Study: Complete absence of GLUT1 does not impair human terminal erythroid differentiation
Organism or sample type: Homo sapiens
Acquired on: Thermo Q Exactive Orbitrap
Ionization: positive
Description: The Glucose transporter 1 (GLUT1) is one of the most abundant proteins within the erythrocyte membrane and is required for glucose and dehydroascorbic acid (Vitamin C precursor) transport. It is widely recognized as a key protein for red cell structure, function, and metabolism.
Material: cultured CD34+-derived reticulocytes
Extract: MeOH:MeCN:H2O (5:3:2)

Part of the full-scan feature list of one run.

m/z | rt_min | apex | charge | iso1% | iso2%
747.5720 | 3.55 | 6.2e3 | - | - | -
401.3409 | 3.56 | 2.9e4 | - | - | -
522.4358 | 3.56 | 1.9e4 | - | - | -
527.3912 | 3.56 | 1.7e4 | - | - | -
779.5754 | 3.56 | 1.4e4 | - | - | -
718.5369 | 3.56 | 5.5e3 | - | - | -
142.1225 | 3.56 | 4.9e3 | - | - | -
840.5253 | 3.57 | 2.4e4 | - | - | -
478.4098 | 3.57 | 2.2e4 | - | - | -
138.9064 | 3.57 | 1.7e4 | - | - | -
198.8620 | 3.57 | 9.6e3 | - | - | -
222.1125 | 3.57 | 8.6e3 | - | - | -
729.5897 | 3.57 | 7.1e3 | - | - | -
256.8204 | 3.57 | 6.7e3 | - | - | -
570.4571 | 3.57 | 6.1e3 | - | - | -
123.0793 | 3.58 | 2.1e5 | - | - | -
82.0533 | 3.58 | 1.5e5 | - | - | -
112.0509 | 3.58 | 3.3e4 | - | - | -
107.0608 | 3.58 | 3.0e4 | - | - | -
483.3651 | 3.58 | 2.4e4 | - | - | -
387.3252 | 3.58 | 2.2e4 | - | - | -
459.3827 | 3.58 | 1.4e4 | - | - | -
128.0819 | 3.58 | 8.1e3 | - | - | -
98.0480 | 3.58 | 7.7e3 | - | - | -
215.0889 | 3.58 | 7.5e3 | - | - | -
149.0233 | 3.59 | 2.6e5 | 1 | 9 | -
436.3417 | 3.59 | 1.7e5 | 1 | 29 | -
429.2398 | 3.59 | 7.2e4 | 1 | 33 | -
279.1588 | 3.59 | 4.5e4 | - | - | -
803.5420 | 3.59 | 4.4e4 | 1 | 52 | -
180.0960 | 3.59 | 2.1e4 | - | - | -
197.1032 | 3.59 | 2.0e4 | - | - | -
167.0339 | 3.59 | 1.6e4 | - | - | -
531.3900 | 3.59 | 1.6e4 | - | - | -
147.0665 | 3.59 | 1.4e4 | - | - | -
71.0864 | 3.59 | 1.2e4 | - | - | -
176.1056 | 3.59 | 1.1e4 | - | - | -
835.6622 | 3.59 | 5.7e3 | - | - | -
439.3388 | 3.59 | 2.4e4 | - | - | -
434.3838 | 3.59 | 1.4e4 | - | - | -
340.3571 | 3.59 | 1.1e4 | - | - | -
113.1329 | 3.59 | 8.7e3 | - | - | -
900.5689 | 3.61 | 9.7e3 | - | - | -
259.1903 | 3.61 | 8.6e3 | - | - | -
366.3728 | 3.61 | 7.3e3 | - | - | -
119.0899 | 3.61 | 7.1e3 | - | - | -
795.0671 | 3.61 | 6.7e3 | - | - | -
393.2972 | 3.62 | 2.2e5 | 1 | 26 | -
371.3152 | 3.62 | 1.3e5 | 1 | 24 | -
416.3730 | 3.62 | 3.6e4 | 1 | 37 | -
518.3751 | 3.62 | 2.1e4 | - | - | -
409.2710 | 3.62 | 1.4e4 | - | - | -
388.3416 | 3.62 | 1.3e4 | - | - | -
745.5913 | 3.62 | 6.2e3 | - | - | -
420.8844 | 3.62 | 5.9e3 | - | - | -
473.3176 | 3.63 | 5.1e4 | 1 | 31 | -
495.2994 | 3.63 | 2.4e4 | - | - | -
312.3257 | 3.63 | 1.8e4 | - | - | -
228.2321 | 3.63 | 7.5e3 | - | - | -
172.1525 | 3.63 | 5.6e3 | - | - | -
270.2788 | 3.64 | 2.6e4 | - | - | -
878.2816 | 3.64 | 1.2e4 | 1 | 87 | 77
218.1036 | 3.64 | 1.1e4 | - | - | -
350.3260 | 3.64 | 5.6e3 | - | - | -
72.0691 | 3.65 | 2.6e5 | 1 | 4 | -
163.0978 | 3.65 | 1.8e5 | - | - | -
111.0921 | 3.65 | 1.6e5 | - | - | -
126.1027 | 3.65 | 1.6e5 | 1 | 6 | -
87.0924 | 3.65 | 1.2e5 | - | - | -
153.1134 | 3.65 | 7.1e4 | - | - | -
128.1183 | 3.65 | 6.5e4 | - | - | -
124.0507 | 3.65 | 5.9e4 | - | - | -
96.0562 | 3.65 | 5.2e4 | - | - | -
120.0559 | 3.65 | 5.1e4 | - | - | -
138.0661 | 3.65 | 4.8e4 | - | - | -
68.0504 | 3.65 | 4.6e4 | - | - | -
138.1025 | 3.65 | 4.3e4 | - | - | -
151.0979 | 3.65 | 4.2e4 | - | - | -
155.1290 | 3.65 | 3.8e4 | - | - | -
96.0688 | 3.65 | 3.5e4 | - | - | -
167.1291 | 3.65 | 3.3e4 | - | - | -
125.1075 | 3.65 | 2.7e4 | - | - | -
108.0560 | 3.65 | 2.6e4 | - | - | -
152.1182 | 3.65 | 2.6e4 | - | - | -
175.0981 | 3.65 | 2.4e4 | - | - | -
115.0505 | 3.65 | 2.1e4 | - | - | -
192.1242 | 3.65 | 2.0e4 | - | - | -
194.1399 | 3.65 | 2.0e4 | - | - | -
165.0771 | 3.65 | 1.9e4 | - | - | -
76.0401 | 3.65 | 1.9e4 | - | - | -
855.2046 | 3.65 | 1.7e4 | - | - | -
169.1447 | 3.65 | 1.7e4 | - | - | -
856.2060 | 3.65 | 1.7e4 | 1 | 67 | 42
75.0561 | 3.65 | 1.6e4 | - | - | -
180.1242 | 3.65 | 1.4e4 | - | - | -
181.1446 | 3.65 | 1.2e4 | - | - | -
123.0748 | 3.65 | 1.1e4 | - | - | -
142.0975 | 3.65 | 1.0e4 | - | - | -
123.0667 | 3.65 | 9.9e3 | - | - | -
208.1555 | 3.65 | 9.8e3 | - | - | -
